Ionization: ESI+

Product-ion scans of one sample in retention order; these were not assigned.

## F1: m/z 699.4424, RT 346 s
strong (>30%): 699.445 697.428
medium (5-30%): 696.385 325.326 371.165 176.115 696.426 415.240 151.117 227.129 526.286 125.096 679.407 263.122

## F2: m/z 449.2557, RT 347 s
strong (>30%): 449.258
medium (5-30%): 401.167 419.177 420.183 383.157 446.315 165.140 447.249 137.134 446.261 169.098 437.189 430.272 333.199

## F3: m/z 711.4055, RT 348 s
strong (>30%): 711.409 709.431
medium (5-30%): 184.074 325.316 537.334 125.060 452.325 485.318 397.235 131.077 695.460 123.077 579.433 541.335

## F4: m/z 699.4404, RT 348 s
strong (>30%): 699.442 697.430
medium (5-30%): 696.432 696.399 509.331 325.318 679.427 697.478 450.257 508.298 249.164 273.192 81.070 401.233

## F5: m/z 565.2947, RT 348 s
strong (>30%): 563.360 563.325
medium (5-30%): 282.271 546.363 562.356 547.369 163.115 545.387 277.183 375.207 225.075 333.209 259.093 249.182

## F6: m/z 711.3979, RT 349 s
strong (>30%): 711.406 709.436
medium (5-30%): 325.323 227.123 708.446 708.386 189.110 195.070 415.225 125.099 161.133 175.111 109.102 135.114

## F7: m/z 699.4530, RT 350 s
strong (>30%): 699.448 697.405
medium (5-30%): 696.410 325.320 177.109 223.152 227.127 463.295 415.243 152.062 328.241 402.277 682.406 216.137

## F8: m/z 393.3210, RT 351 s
strong (>30%): 393.321
medium (5-30%): 349.294
weak (<5%): 149.094 145.100 225.135 124.039 361.187 391.280 345.264 86.095 252.916 340.160 189.116 231.113

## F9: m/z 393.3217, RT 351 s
strong (>30%): 393.320
medium (5-30%): 349.300
weak (<5%): 153.077 165.087 253.123 391.238 250.177 283.278 151.063 242.156 125.059 156.113 195.121 282.261

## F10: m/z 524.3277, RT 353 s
strong (>30%): 524.327
medium (5-30%): 307.263 521.352 308.266 521.310 184.071 133.087 293.209 89.060 197.139 282.275 151.103 522.350 125.000

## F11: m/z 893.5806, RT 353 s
strong (>30%): 893.580
medium (5-30%): 325.321
weak (<5%): 307.265 891.512 779.492 891.543 889.544 890.559 890.526 891.617 245.137 555.346 889.633 153.098

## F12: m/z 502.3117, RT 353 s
strong (>30%): 502.308 433.196 307.263 456.209 499.297
medium (5-30%): 133.086 308.266 397.170 499.805 451.203 177.115 224.116 282.280 415.179

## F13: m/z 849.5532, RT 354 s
strong (>30%): 849.554
medium (5-30%): 325.322
weak (<5%): 847.505 845.602 184.074 735.449 846.611 847.455 846.444 175.092 287.159 264.239 499.297 829.543

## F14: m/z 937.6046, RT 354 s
strong (>30%): 937.608
medium (5-30%): 325.322
weak (<5%): 307.270 933.664 935.511 934.498 539.309 823.512 840.549 933.531 934.652 934.584 529.351 388.186

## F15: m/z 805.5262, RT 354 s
strong (>30%): 805.528
medium (5-30%): 325.316
weak (<5%): 184.074 691.417 803.447 803.485 307.266 802.501 801.579 293.191 507.276 801.495 513.351 308.269

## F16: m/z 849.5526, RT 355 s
strong (>30%): 849.554
medium (5-30%): 325.324
weak (<5%): 847.505 326.320 184.073 845.523 845.591 735.456 847.444 846.519 249.121 139.109 846.605 511.341

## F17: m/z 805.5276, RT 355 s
strong (>30%): 805.525
weak (<5%): 691.411 325.323 803.424 133.086 803.536 415.181 802.568 326.324 393.320 738.435 785.573 184.077 692.439

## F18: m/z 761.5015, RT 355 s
strong (>30%): 761.499
medium (5-30%): 325.323
weak (<5%): 227.127 759.465 307.261 239.144 463.249 245.143 144.075 647.389 759.387 326.332 759.319 173.095

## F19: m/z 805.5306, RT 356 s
strong (>30%): 805.528
medium (5-30%): 325.322 326.323 803.391
weak (<5%): 803.451 803.491 801.455 803.530 691.418 433.197 802.446 755.410 403.297 463.242

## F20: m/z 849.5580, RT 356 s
strong (>30%): 849.554
medium (5-30%): 325.320 326.326
weak (<5%): 184.066 845.610 846.623 845.525 846.553 847.547 735.454 525.331 308.270 185.078 223.141

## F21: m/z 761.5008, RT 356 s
strong (>30%): 761.504
medium (5-30%): 759.445 184.073 759.500
weak (<5%): 97.099 133.092 308.262 578.325 177.109 758.519 101.059 725.391 227.127 579.349

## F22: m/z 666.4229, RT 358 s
strong (>30%): 666.416
medium (5-30%): 664.436 663.407 663.934 133.085 177.112 655.432 221.139
weak (<5%): 117.093 353.221 663.477 338.240 227.128 169.191

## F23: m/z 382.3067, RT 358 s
strong (>30%): 144.077 382.303 127.049
medium (5-30%): 341.213 359.227 342.215 109.102 239.236
weak (<5%): 343.217 207.093 145.072 131.083 365.283 113.073

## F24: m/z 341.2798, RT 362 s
strong (>30%): 131.081 341.283 114.054
medium (5-30%): 132.085
weak (<5%): 113.070

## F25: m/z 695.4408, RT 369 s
strong (>30%): 695.437 693.470
medium (5-30%): 692.957 89.060
weak (<5%): 692.435 177.112 684.954 133.088 221.140 210.115 124.080 684.450 678.428 243.155

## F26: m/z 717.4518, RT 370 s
strong (>30%): 717.449
medium (5-30%): 714.971 715.471 133.084 177.113 89.060 714.440 199.126
weak (<5%): 265.168 276.157 706.968 221.136 706.455 397.224

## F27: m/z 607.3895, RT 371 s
strong (>30%): 607.386
medium (5-30%): 605.417 133.085 604.902 89.060 177.111
weak (<5%): 221.139 85.100 604.373 155.101 232.130 265.158 596.399 243.151

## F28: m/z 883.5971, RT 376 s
strong (>30%): 883.597
weak (<5%): 881.574 879.639 880.648 393.310 371.325 133.087 89.059 390.300

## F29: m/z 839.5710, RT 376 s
strong (>30%): 839.570
medium (5-30%): 837.555
weak (<5%): 835.628 393.304 836.624 282.277 184.073

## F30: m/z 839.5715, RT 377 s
strong (>30%): 839.572
weak (<5%): 837.555 835.599 836.623 184.077 836.527 265.179 836.468

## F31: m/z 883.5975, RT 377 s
strong (>30%): 883.597
weak (<5%): 881.581 879.645 881.504 880.648 393.304 560.844

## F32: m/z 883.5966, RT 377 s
strong (>30%): 883.596
weak (<5%): 879.648 880.649 881.569 371.325 881.640

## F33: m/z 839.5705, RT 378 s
strong (>30%): 839.570
weak (<5%): 837.555 835.622 836.620 184.074 259.151 465.289 836.573 818.607 313.266

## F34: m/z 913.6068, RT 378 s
strong (>30%): 913.607
weak (<5%): 909.655 133.085 910.653 911.658 89.058 177.110 911.578

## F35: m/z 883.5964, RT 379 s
strong (>30%): 883.597
weak (<5%): 879.641 880.648 881.577 879.578 880.562 825.554

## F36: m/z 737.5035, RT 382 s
strong (>30%): 737.502

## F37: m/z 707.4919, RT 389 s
strong (>30%): 707.492
weak (<5%): 704.549

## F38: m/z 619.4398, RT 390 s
strong (>30%): 619.440
weak (<5%): 540.004

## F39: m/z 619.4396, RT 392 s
strong (>30%): 619.439
weak (<5%): 540.006

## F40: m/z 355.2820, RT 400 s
strong (>30%): 353.353 355.282
weak (<5%): 309.328

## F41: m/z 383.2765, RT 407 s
strong (>30%): 383.277
weak (<5%): 135.115 381.307 381.351 381.240 129.063 130.100 381.124 113.073 131.098 187.008 300.261 147.111 195.077

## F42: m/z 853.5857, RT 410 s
strong (>30%): 853.584
weak (<5%): 851.518 391.294 849.530 481.364 849.624 383.278 850.549 518.404 832.572 482.370 481.337 645.438 834.537

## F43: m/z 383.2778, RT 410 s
strong (>30%): 383.276
weak (<5%): 381.268 363.316 127.025 113.064 280.263 135.082 161.133 381.183 107.086 119.082 225.054 251.127 247.231

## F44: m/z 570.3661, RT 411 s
strong (>30%): 570.366
medium (5-30%): 133.084 567.881
weak (<5%): 177.114 89.060 559.877 559.378 560.377 553.423 568.389 549.371 131.072 567.395 330.230

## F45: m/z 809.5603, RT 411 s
strong (>30%): 809.557
weak (<5%): 807.533 805.607 806.496 805.503 509.307 396.374 355.291 401.346 569.844 391.300 806.746 327.224 423.327

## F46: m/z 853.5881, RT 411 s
strong (>30%): 853.584
weak (<5%): 851.510 391.294 849.535 482.367 851.565 849.655 184.072 277.217 349.167 481.361 483.279 159.096 363.232

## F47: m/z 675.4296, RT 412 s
strong (>30%): 675.430
medium (5-30%): 673.450
weak (<5%): 603.370 490.289 184.071 222.107 604.375 672.540 349.218 673.928 491.292 277.149 476.276 605.382

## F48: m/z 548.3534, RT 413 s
strong (>30%): 548.353
medium (5-30%): 545.402 546.402 546.361 89.059
weak (<5%): 537.363 133.085 545.850 330.236 545.878 188.104 537.864 201.163 298.163

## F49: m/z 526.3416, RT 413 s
strong (>30%): 526.341
medium (5-30%): 89.060
weak (<5%): 133.085 177.111 523.336 310.312 515.340 523.840 524.370 371.363 417.246 199.126 524.442 131.081

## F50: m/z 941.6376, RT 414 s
strong (>30%): 941.638
weak (<5%): 937.688 938.673 547.343 497.349 89.058 938.579 365.228 939.611 615.411 937.579 518.381

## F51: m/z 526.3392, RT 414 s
strong (>30%): 526.341
medium (5-30%): 133.089
weak (<5%): 523.855 515.347 310.310 523.336 371.364 515.847 177.114 232.137 89.061 155.099 131.078 524.411

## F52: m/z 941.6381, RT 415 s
strong (>30%): 941.638
weak (<5%): 937.691 939.613 939.557 938.700 937.626 921.695 938.610

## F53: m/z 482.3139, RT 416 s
strong (>30%): 482.314
medium (5-30%): 89.059 133.087
weak (<5%): 188.103 373.215 177.109 479.311 479.815 471.316 210.119 283.181 221.135 102.069 199.129

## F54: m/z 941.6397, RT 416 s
strong (>30%): 941.638
weak (<5%): 937.684 465.336 938.686 133.087 937.611 939.542 938.571 143.106 85.101 501.650 937.538 501.318

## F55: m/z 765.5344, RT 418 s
strong (>30%): 765.533
weak (<5%): 761.579

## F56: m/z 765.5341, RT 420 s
strong (>30%): 765.534
weak (<5%): 761.588

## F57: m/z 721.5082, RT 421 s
strong (>30%): 721.508
weak (<5%): 719.439

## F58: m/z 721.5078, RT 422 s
strong (>30%): 721.508
weak (<5%): 391.293

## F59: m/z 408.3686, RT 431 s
strong (>30%): 391.341
medium (5-30%): 195.123 133.088 392.349 89.059 347.316 348.320 393.350
weak (<5%): 151.092 99.115

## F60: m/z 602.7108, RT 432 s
strong (>30%): 602.707
medium (5-30%): 133.085 601.050 177.113 600.696 599.415
weak (<5%): 89.060 232.133 188.105 595.717 210.119 276.155 144.076 595.381
